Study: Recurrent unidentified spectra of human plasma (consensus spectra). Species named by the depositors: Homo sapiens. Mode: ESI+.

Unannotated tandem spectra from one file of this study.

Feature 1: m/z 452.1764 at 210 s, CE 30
MID [10-30%]:
102.0550 154.0862 172.0969 199.0713 215.1392
HIGH [30-70%]:
110.0713 156.0767 181.0607 245.0768
TOP [70-100%]:
217.0819

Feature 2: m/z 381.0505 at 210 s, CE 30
MID [10-30%]:
238.0163 245.0131
HIGH [30-70%]:
172.0969 175.0080 192.0787 259.0290 271.0290 279.0190
TOP [70-100%]:
208.0057 292.0267

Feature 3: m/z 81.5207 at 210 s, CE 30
LOW [0-10%]:
53.0387 55.0543 79.0543
TOP [70-100%]:
56.9649

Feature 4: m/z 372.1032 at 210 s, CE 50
LOW [0-10%]:
81.0701 84.0811 86.0967 95.0858 110.0716
MID [10-30%]:
62.9820 84.0446 120.0810 154.0864
TOP [70-100%]:
210.0503

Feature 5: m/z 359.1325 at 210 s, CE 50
MID [10-30%]:
57.0699 70.0651 84.0807 84.9597 91.0572 146.9964 155.0426 195.0374
TOP [70-100%]:
56.9648 212.0641

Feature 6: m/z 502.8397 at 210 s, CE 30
MID [10-30%]:
172.0967 197.1284 306.2023 429.2702 502.8398
HIGH [30-70%]:
102.0914 154.0863 385.2443 485.3446
TOP [70-100%]:
215.1390

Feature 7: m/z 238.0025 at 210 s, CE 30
MID [10-30%]:
174.9685 175.9076 179.0224
HIGH [30-70%]:
55.9336 84.9591 124.9905 143.0011 169.9325
TOP [70-100%]:
56.9640 161.0118

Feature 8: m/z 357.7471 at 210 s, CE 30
MID [10-30%]:
171.1128 197.1284 242.1680 327.2207 330.2496 348.7419
HIGH [30-70%]:
172.0968 255.1757 264.1907
TOP [70-100%]:
154.0862

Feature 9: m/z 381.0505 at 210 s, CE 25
MID [10-30%]:
208.0057 245.0132 259.0291 280.0264 291.0183 301.0394 381.0502
HIGH [30-70%]:
271.0290 279.0188
TOP [70-100%]:
292.0266

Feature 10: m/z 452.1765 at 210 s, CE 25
MID [10-30%]:
88.0393 102.0549 110.0712 172.0967 181.0607 199.0713 215.1388
HIGH [30-70%]:
156.0767 245.0768
TOP [70-100%]:
217.0818

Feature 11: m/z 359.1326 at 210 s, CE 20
LOW [0-10%]:
57.0700 81.0699 95.0856 194.0537 341.3047 353.1259
MID [10-30%]:
212.0642
TOP [70-100%]:
359.1324

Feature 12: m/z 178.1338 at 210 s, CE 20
TOP [70-100%]:
178.1339

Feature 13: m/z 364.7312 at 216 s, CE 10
LOW [0-10%]:
172.0968 215.1391 334.2050
TOP [70-100%]:
364.7316

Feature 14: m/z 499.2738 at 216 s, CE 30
LOW [0-10%]:
371.2264
TOP [70-100%]:
499.2737

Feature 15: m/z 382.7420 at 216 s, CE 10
LOW [0-10%]:
172.0967 215.1389
TOP [70-100%]:
382.7423

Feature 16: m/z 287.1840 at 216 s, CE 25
LOW [0-10%]:
171.1128 173.1002 184.1206 189.1234 193.1260 197.1285
MID [10-30%]:
196.1445 214.1551
HIGH [30-70%]:
154.0862
TOP [70-100%]:
172.0968

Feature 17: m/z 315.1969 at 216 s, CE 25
LOW [0-10%]:
173.1002 184.1207 197.1285 243.1759 263.1603
MID [10-30%]:
171.1129 315.1969
HIGH [30-70%]:
154.0863
TOP [70-100%]:
172.0969

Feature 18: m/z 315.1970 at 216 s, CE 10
LOW [0-10%]:
172.0969 243.1760 263.1604
TOP [70-100%]:
315.1972

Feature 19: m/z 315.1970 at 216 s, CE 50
LOW [0-10%]:
118.0863
MID [10-30%]:
82.0652 110.0602 110.0965 126.0914 153.1024 171.1129 172.0969 197.1286
TOP [70-100%]:
154.0863

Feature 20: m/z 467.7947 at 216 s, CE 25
LOW [0-10%]:
173.1001 337.2199 373.7358
MID [10-30%]:
154.0862 336.7180 382.7514
HIGH [30-70%]:
382.2497
TOP [70-100%]:
172.0968 263.1601 467.7945

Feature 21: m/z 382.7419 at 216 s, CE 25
LOW [0-10%]:
173.1001
MID [10-30%]:
197.1284 263.1601 288.1919 306.2025 379.2553
HIGH [30-70%]:
154.0861 382.7420
TOP [70-100%]:
172.0967 215.1390

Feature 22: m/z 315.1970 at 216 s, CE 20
LOW [0-10%]:
171.1129 173.1002 243.1759
MID [10-30%]:
154.0863 263.1600
HIGH [30-70%]:
315.1970
TOP [70-100%]:
172.0969

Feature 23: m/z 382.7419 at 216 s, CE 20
LOW [0-10%]:
154.0863 197.1286 288.1919 297.1972 306.2025 379.2557
MID [10-30%]:
263.1603
HIGH [30-70%]:
172.0970 215.1392
TOP [70-100%]:
382.7421

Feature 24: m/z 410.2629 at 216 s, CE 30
MID [10-30%]:
191.1390 197.1284 288.1917 324.1919 337.7256 410.2624
HIGH [30-70%]:
172.0968 387.2603
TOP [70-100%]:
154.0862 342.2023

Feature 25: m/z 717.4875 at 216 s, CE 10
LOW [0-10%]:
716.5037
TOP [70-100%]:
717.4872

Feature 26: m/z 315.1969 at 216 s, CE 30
LOW [0-10%]:
155.0895 173.1001 263.1601 270.1813 288.1918
MID [10-30%]:
184.1206 197.1285
HIGH [30-70%]:
171.1129
TOP [70-100%]:
154.0862 172.0968

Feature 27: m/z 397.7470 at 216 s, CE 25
LOW [0-10%]:
267.1723
MID [10-30%]:
154.0862 312.2022 315.6984 367.2337
HIGH [30-70%]:
166.1073 263.1601 315.1969
TOP [70-100%]:
172.0968 397.7470

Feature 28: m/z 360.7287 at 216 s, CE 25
LOW [0-10%]:
173.1002 230.1541 315.6986
MID [10-30%]:
184.1205 275.1840 315.1970
HIGH [30-70%]:
154.0862 263.1601 360.7286
TOP [70-100%]:
172.0968

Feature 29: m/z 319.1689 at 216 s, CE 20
LOW [0-10%]:
84.0446 130.0500 251.1503 310.1635
MID [10-30%]:
102.0551 110.0714 129.1024 285.1194
HIGH [30-70%]:
148.0606
TOP [70-100%]:
319.1690

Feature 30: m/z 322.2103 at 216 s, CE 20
MID [10-30%]:
154.0862 219.1472 304.6910 308.2129 314.1978
HIGH [30-70%]:
172.0968
TOP [70-100%]:
278.1785 313.2052 313.6958 322.2101
